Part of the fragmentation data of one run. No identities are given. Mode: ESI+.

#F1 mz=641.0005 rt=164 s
70-100%: 602.0228
10-30%: 366.8643,540.0192,603.0160

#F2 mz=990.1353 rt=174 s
70-100%: 369.1158
10-30%: 370.1174,644.0104
0-10%: 226.9525,371.1236,645.0116

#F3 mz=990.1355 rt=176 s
70-100%: 369.1151
10-30%: 370.1246,644.0064
0-10%: 371.1172,387.1240,645.0228

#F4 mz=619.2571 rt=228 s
70-100%: 540.0066
30-70%: 477.9894,558.0164
10-30%: 393.9710,413.9778,415.9727,455.9877,475.9948
0-10%: 125.9918,248.9795,269.9374,274.9325,287.9480,289.9422,290.9260,291.9378,309.9529,329.9608,331.9530,333.9503,349.9633,351.9590,352.9424,353.9592,371.9690,373.9655,391.9764,395.9656,411.9804,416.9603,457.9857,478.9898,494.0037,541.0096,559.0151,619.2582

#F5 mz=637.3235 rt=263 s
70-100%: 344.1731
30-70%: 637.3245
10-30%: 343.1668,345.1795,469.2625,512.2426,602.0241
0-10%: 158.9655,346.1772,470.2605,513.2332

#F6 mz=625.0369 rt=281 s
70-100%: 622.0291
10-30%: 540.0065,623.0319
0-10%: 393.9711,475.9941,477.9890,558.0181

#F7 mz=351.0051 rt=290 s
70-100%: 247.9337,333.2040
30-70%: 349.2032

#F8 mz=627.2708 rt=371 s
70-100%: 624.0312
10-30%: 542.0136,625.0391
0-10%: 90.9772,140.0665,213.1147,267.9414,289.9395,439.1627,457.1707,457.9898,477.9959,541.0022,560.0154,622.0105,623.0338,627.2712

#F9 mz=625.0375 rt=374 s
70-100%: 622.0286
10-30%: 540.0063,623.0311
0-10%: 393.9710,475.9937,477.9892,558.0167

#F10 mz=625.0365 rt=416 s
70-100%: 622.0289
10-30%: 540.0066,623.0314
0-10%: 393.9717,455.9872,475.9940,477.9901,558.0192

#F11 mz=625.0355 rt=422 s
70-100%: 622.0289
10-30%: 540.0067,623.0318
0-10%: 393.9708,455.9880,475.9958,477.9900,558.0166

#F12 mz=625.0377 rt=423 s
70-100%: 622.0286
10-30%: 540.0062,623.0318
0-10%: 393.9703,455.9889,475.9948,477.9899,558.0175

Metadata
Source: Homo sapiens
Mass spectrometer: maXis
Study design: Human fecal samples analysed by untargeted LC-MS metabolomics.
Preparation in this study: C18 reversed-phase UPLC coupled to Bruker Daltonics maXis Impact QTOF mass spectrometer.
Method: C18 reversed-phase UPLC, Bruker maXis Impact QTOF
Material: feces
Project: ONR - Human- QTOF
